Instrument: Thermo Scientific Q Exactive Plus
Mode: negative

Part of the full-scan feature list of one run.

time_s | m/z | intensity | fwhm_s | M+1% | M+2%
888 | 99.926 | 3.4e5 | 38 | 7 | 3
891 | 101.981 | 3.4e5 | 5 | - | -
891 | 294.183 | 2.6e5 | 7 | 10 | -
891 | 84.991 | 5.7e5 | 13 | - | -
891 | 295.175 | 7.4e4 | 7 | - | -
891 | 397.227 | 2.4e5 | 4 | 19 | 3
891 | 667.563 | 9.6e4 | 12 | - | -
891 | 383.353 | 8.0e4 | 10 | 21 | -
892 | 429.195 | 9.5e4 | 3 | 23 | -
893 | 354.302 | 1.1e5 | 3 | 24 | -
893 | 362.237 | 9.9e4 | 7 | 19 | -
893 | 606.242 | 5.6e5 | 4 | 46 | 20
893 | 503.215 | 1.1e5 | 4 | 39 | 15
894 | 101.981 | 3.6e5 | 6 | - | -
894 | 107.036 | 1.1e5 | 5 | - | -
894 | 145.052 | 8.4e4 | 2 | - | -
894 | 90.010 | 8.1e4 | 3 | - | -
894 | 367.265 | 8.4e4 | 3 | 25 | -
895 | 326.188 | 1.5e5 | 16 | 12 | 6
896 | 299.259 | 7.4e4 | 3 | 17 | -
897 | 325.185 | 8.2e5 | 16 | - | -
897 | 375.185 | 2.4e5 | 7 | 23 | 9
897 | 421.191 | 9.8e4 | 6 | 27 | 12
898 | 106.041 | 9.4e5 | 2 | - | -
899 | 124.002 | 8.1e5 | 24 | - | -
899 | 191.008 | 4.1e5 | 24 | - | -
899 | 139.945 | 1.1e5 | 21 | - | -
901 | 298.006 | 1.9e5 | 20 | 11 | -
901 | 441.253 | 8.5e4 | 5 | 30 | -
902 | 168.987 | 1.3e5 | 24 | - | -
902 | 251.948 | 8.0e4 | 13 | - | -
903 | 89.024 | 1.5e5 | 18 | 4 | -
903 | 106.041 | 9.2e5 | 2 | - | -
903 | 473.349 | 9.3e4 | 3 | 29 | -
906 | 368.317 | 1.0e5 | 3 | 23 | -
906 | 83.025 | 7.4e4 | 3 | - | -
907 | 146.966 | 1.3e5 | 21 | - | -
909 | 106.041 | 5.9e5 | 2 | - | -
910 | 145.052 | 8.8e4 | 3 | - | -
911 | 299.259 | 8.8e4 | 3 | 24 | -
911 | 481.158 | 1.7e5 | 3 | 32 | 14
911 | 372.312 | 7.4e4 | 5 | 22 | -
913 | 106.041 | 6.2e5 | 1 | - | -
913 | 131.036 | 1.1e5 | 6 | - | -
913 | 132.868 | 8.9e4 | 11 | - | -
914 | 325.185 | 8.7e5 | 3 | 18 | 5
914 | 231.932 | 5.9e5 | 4 | - | -
914 | 116.921 | 5.7e5 | 6 | 6 | 5
914 | 101.934 | 4.3e5 | 6 | 5 | -
914 | 99.926 | 3.6e5 | 5 | 8 | -
914 | 509.289 | 3.4e5 | 4 | 28 | 5
914 | 293.180 | 2.6e5 | 4 | 11 | -
914 | 113.926 | 2.4e5 | 14 | - | -
914 | 394.333 | 2.1e5 | 4 | 25 | -
914 | 134.895 | 1.7e5 | 29 | - | -
914 | 98.939 | 1.6e5 | 10 | - | -
914 | 117.919 | 1.4e5 | 15 | - | -
914 | 142.929 | 1.3e5 | 7 | - | -
914 | 465.305 | 1.3e5 | 4 | 29 | -
914 | 187.942 | 1.2e5 | 4 | - | -
914 | 594.396 | 1.2e5 | 3 | 46 | -
914 | 117.929 | 1.2e5 | 5 | - | -
914 | 128.035 | 1.1e5 | 4 | - | -
914 | 311.169 | 1.1e5 | 4 | 18 | -
914 | 493.336 | 1.0e5 | 4 | 33 | -
914 | 102.932 | 9.3e4 | 6 | - | -
914 | 377.273 | 8.7e4 | 4 | 22 | -
915 | 355.159 | 4.1e5 | 4 | 21 | -
915 | 453.395 | 3.5e5 | 4 | 32 | 5
915 | 145.924 | 3.1e5 | 15 | 11 | -
915 | 481.157 | 2.9e5 | 3 | 35 | 12
915 | 339.200 | 2.1e5 | 4 | 25 | 5
915 | 255.233 | 2.1e5 | 3 | 15 | -
915 | 265.148 | 2.0e5 | 4 | 13 | -
915 | 647.490 | 1.1e5 | 5 | 41 | 21
917 | 106.041 | 7.0e5 | 2 | - | -
918 | 84.991 | 2.7e5 | 4 | - | -
918 | 270.943 | 8.8e4 | 4 | - | -
918 | 124.002 | 4.8e5 | 3 | 3 | -
918 | 101.981 | 3.4e5 | 3 | - | -
918 | 191.008 | 2.4e5 | 3 | 6 | -
918 | 146.966 | 1.8e5 | 4 | - | -
919 | 106.041 | 9.3e5 | 1 | - | -
919 | 116.921 | 4.2e5 | 2 | - | -
919 | 145.052 | 8.0e4 | 2 | - | -
921 | 381.174 | 3.0e5 | 3 | 24 | 3
921 | 281.249 | 2.6e5 | 3 | 19 | -
921 | 467.278 | 1.6e5 | 3 | 24 | -
921 | 653.302 | 1.4e5 | 3 | 32 | 8
921 | 647.490 | 1.2e5 | 4 | 38 | -
921 | 265.148 | 1.2e5 | 3 | 19 | -
921 | 573.453 | 9.2e4 | 4 | 41 | -
921 | 593.479 | 8.0e4 | 3 | 41 | -
922 | 116.921 | 4.9e5 | 5 | - | -
922 | 459.348 | 4.2e5 | 3 | 33 | -
922 | 99.926 | 3.1e5 | 9 | - | -
922 | 327.254 | 8.2e4 | 3 | 20 | -
922 | 183.935 | 4.5e5 | 17 | - | -
922 | 107.036 | 1.5e5 | 1 | - | -
922 | 131.036 | 1.1e5 | 3 | - | -
